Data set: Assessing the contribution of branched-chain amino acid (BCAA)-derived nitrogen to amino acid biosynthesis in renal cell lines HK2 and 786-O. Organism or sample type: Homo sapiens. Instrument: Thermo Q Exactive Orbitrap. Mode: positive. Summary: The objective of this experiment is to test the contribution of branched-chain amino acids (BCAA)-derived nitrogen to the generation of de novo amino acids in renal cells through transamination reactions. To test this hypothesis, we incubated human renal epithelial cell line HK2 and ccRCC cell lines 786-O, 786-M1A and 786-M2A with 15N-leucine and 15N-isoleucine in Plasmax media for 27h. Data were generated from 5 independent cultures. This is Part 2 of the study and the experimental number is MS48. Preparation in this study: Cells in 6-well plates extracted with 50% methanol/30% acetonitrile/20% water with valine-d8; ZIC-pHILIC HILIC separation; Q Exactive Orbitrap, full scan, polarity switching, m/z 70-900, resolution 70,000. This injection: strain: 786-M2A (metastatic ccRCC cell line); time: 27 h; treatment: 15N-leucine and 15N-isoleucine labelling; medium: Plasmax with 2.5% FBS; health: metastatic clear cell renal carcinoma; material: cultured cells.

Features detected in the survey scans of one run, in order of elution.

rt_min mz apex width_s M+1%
10.83 280.091 4.0e5 11 -
10.83 132.101 1.9e5 14 -
10.83 249.095 1.8e5 9 -
10.83 116.107 1.2e5 13 -
10.85 212.084 8.2e5 42 -
10.85 194.117 5.5e5 28 -
10.85 212.062 3.6e5 21 -
10.85 252.048 1.8e5 9 -
10.85 168.068 1.6e5 5 -
10.85 496.419 1.3e5 25 -
10.85 89.059 1.3e5 5 -
10.88 98.984 8.0e5 7 -
10.88 256.165 2.5e5 76 -
10.88 367.119 2.4e5 18 -
10.88 394.351 2.1e5 149 -
10.88 212.177 1.9e5 20 -
10.88 401.194 1.8e5 20 -
10.88 81.044 1.6e5 11 -
10.88 237.910 1.4e5 13 -
10.88 261.159 1.2e5 16 -
10.90 116.070 1.1e6 6 -
10.90 88.075 7.1e5 16 -
10.90 219.097 7.0e5 11 -
10.90 212.086 5.8e5 30 -
10.90 333.176 4.1e5 10 -
10.90 176.093 2.2e5 5 -
10.90 120.065 2.1e5 16 -
10.90 159.069 2.0e5 9 -
10.90 316.160 1.8e5 7 -
10.90 342.201 1.5e5 15 -
10.90 128.107 1.4e5 11 -
10.90 212.012 1.4e5 16 -
10.90 131.081 1.2e5 9 -
10.92 176.109 3.5e5 9 -
10.92 242.076 2.9e5 10 -
10.92 289.256 1.9e5 14 -
10.92 322.153 1.9e5 10 -
10.92 165.113 1.6e5 15 -
10.92 306.128 1.5e5 8 -
10.92 189.123 1.4e5 19 -
10.92 212.074 1.0e5 15 -
10.94 116.034 6.6e5 13 -
10.94 130.097 2.9e5 13 -
10.94 158.092 2.5e5 6 -
10.94 220.094 2.2e5 10 -
10.94 117.031 2.1e5 8 -
10.94 212.008 1.3e5 14 -
10.94 164.136 1.2e5 23 -
10.94 559.156 1.1e5 14 -
10.96 177.100 6.9e5 13 -
10.96 114.055 4.4e5 13 -
10.96 89.036 3.7e5 13 -
10.96 160.073 2.9e5 10 -
10.96 144.065 2.9e5 15 -
10.96 141.065 2.6e5 11 -
10.96 175.071 2.3e5 13 -
10.96 157.060 2.2e5 10 -
10.96 351.197 2.0e5 9 -
10.96 212.180 1.8e5 23 -
10.96 374.035 1.6e5 10 -
10.96 125.107 1.6e5 26 -
10.96 111.055 1.4e5 21 -
10.96 276.166 1.3e5 11 -
10.96 212.119 1.3e5 14 -
10.96 329.192 1.0e5 10 -
10.98 387.189 1.1e6 10 18
10.98 162.075 1.1e6 11 10
10.98 200.102 9.6e5 13 6
10.98 178.008 9.4e5 15 -
10.98 115.086 5.5e5 11 -
10.98 133.097 4.9e5 11 -
10.98 333.027 2.5e5 13 -
10.98 334.024 1.4e5 10 -
10.98 95.060 1.3e5 15 -
10.98 156.026 1.2e5 8 -
10.98 157.097 1.1e5 29 -
10.98 98.060 1.0e5 16 -
10.98 414.196 9.9e4 16 -
11.00 391.192 2.9e5 10 -
11.00 179.005 2.4e5 14 -
11.00 164.091 1.6e5 15 -
11.00 470.142 1.4e5 11 -
11.00 275.257 1.3e5 9 -
11.00 159.096 1.3e5 9 -
11.00 150.037 9.9e4 26 -
11.00 274.068 9.8e4 10 -
11.00 176.037 8.7e4 11 -
11.02 246.109 5.6e5 10 -
11.02 246.155 4.1e5 16 -
11.02 90.091 2.9e5 188 -
11.02 373.179 2.4e5 10 -
11.02 127.086 2.0e5 21 -
11.02 246.078 1.6e5 25 -
11.02 199.081 1.3e5 11 -
11.02 84.063 1.2e5 25 -
11.02 159.055 1.2e5 10 -
11.02 348.039 1.1e5 10 -
11.02 143.081 9.9e4 19 -
11.02 137.079 9.5e4 5 -
11.04 285.118 4.5e5 11 -
